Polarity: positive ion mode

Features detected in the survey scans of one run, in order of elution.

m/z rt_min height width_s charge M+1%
533.866 2.44 1.0e4 2 - -
667.080 2.44 9.0e3 2 - -
666.831 2.44 7.3e3 2 2 89
533.664 2.44 7.1e3 2 - -
534.066 2.44 7.0e3 2 - -
405.236 2.44 6.1e3 4 - -
534.271 2.44 4.9e3 2 - -
344.201 2.44 4.0e3 3 - -
373.216 2.44 1.5e4 3 - -
463.755 2.44 1.3e4 2 2 42
429.246 2.44 9.1e3 2 - -
466.773 2.44 8.1e3 2 2 72
350.186 2.44 7.3e3 2 - -
327.151 2.44 5.3e3 3 - -
558.602 2.44 3.9e3 2 - -
743.906 2.45 1.8e4 2 2 80
508.925 2.45 1.4e4 2 3 77
447.679 2.45 1.2e4 3 2 48
155.155 2.45 1.1e4 2 - -
424.900 2.45 9.4e3 2 3 74
361.209 2.45 7.7e3 2 - -
457.250 2.45 7.7e3 1 3 86
517.303 2.45 7.0e3 2 - -
381.946 2.45 4.5e3 2 - -
762.878 2.45 4.2e3 2 2 78
503.599 2.45 4.0e3 2 3 79
316.211 2.45 1.3e4 2 1 21
416.536 2.45 1.1e4 2 3 67
360.957 2.45 7.9e3 3 - -
397.885 2.45 5.1e3 2 - -
546.785 2.45 4.9e3 4 2 103
317.669 2.45 4.2e3 2 - -
422.753 2.45 4.1e3 3 - -
547.278 2.45 4.0e3 3 - -
514.275 2.46 6.9e3 2 2 55
375.224 2.46 6.1e3 4 - -
362.878 2.46 5.0e3 2 3 71
394.240 2.46 4.8e3 3 - -
428.263 2.46 4.1e3 1 - -
244.657 2.46 1.0e4 2 - -
622.312 2.46 8.5e3 3 2 64
455.746 2.46 7.5e3 2 2 64
579.277 2.46 5.0e3 3 - -
437.729 2.47 8.1e3 2 2 46
456.000 2.47 7.7e3 2 - -
295.167 2.47 7.6e3 2 1 23
570.347 2.47 4.2e3 2 - -
458.585 2.48 1.3e4 2 3 88
461.584 2.48 8.6e3 2 3 54
687.367 2.48 5.7e3 2 2 57
330.204 2.48 4.5e3 4 - -
239.966 2.48 4.4e3 3 - -
470.718 2.48 3.9e3 2 - -
415.259 2.48 1.6e4 2 2 47
402.722 2.48 6.6e3 3 - -
471.230 2.48 4.6e3 2 - -
370.667 2.48 4.5e3 2 - -
430.890 2.48 4.1e3 2 - -
389.235 2.48 3.8e3 2 - -
457.903 2.48 3.7e3 2 - -
481.242 2.49 1.0e4 2 2 49
425.721 2.49 5.8e3 2 - -
384.775 2.49 5.6e3 2 2 54
301.119 2.49 5.4e3 3 - -
536.628 2.49 5.3e3 2 3 89
346.527 2.49 4.7e3 2 - -
350.876 2.49 9.4e3 2 3 70
525.808 2.49 5.7e3 2 2 65
442.257 2.49 4.7e3 4 2 36
423.188 2.49 4.2e3 2 - -
467.266 2.50 2.3e4 2 3 75
265.153 2.50 1.8e4 3 - -
268.656 2.50 1.2e4 3 - -
430.230 2.50 1.0e4 2 2 44
361.179 2.50 8.8e3 2 3 64
541.262 2.50 8.5e3 3 - -
382.160 2.50 7.3e3 4 1 25
279.092 2.50 6.7e3 22 - -
174.021 2.50 5.8e3 2 - -
263.141 2.50 5.2e3 2 - -
617.859 2.50 4.4e3 4 2 79
388.150 2.50 4.1e3 2 - -
533.283 2.50 4.0e3 2 - -
366.212 2.50 4.0e3 3 - -
412.243 2.50 2.1e4 4 3 64
403.229 2.50 1.3e4 3 3 50
465.234 2.50 8.8e3 2 - -
661.348 2.50 7.9e3 3 1 43
474.251 2.50 7.5e3 2 - -
120.080 2.50 7.2e3 4 - -
350.703 2.50 5.7e3 2 - -
350.151 2.50 4.2e3 2 - -
495.230 2.50 4.1e3 2 - -
352.219 2.51 1.1e4 2 2 45
520.304 2.51 5.9e3 2 - -
659.843 2.51 5.8e3 2 2 85
394.229 2.51 4.8e3 3 2 45
393.727 2.51 4.7e3 2 - -
681.824 2.51 4.3e3 2 - -
222.147 2.51 3.8e3 2 - -
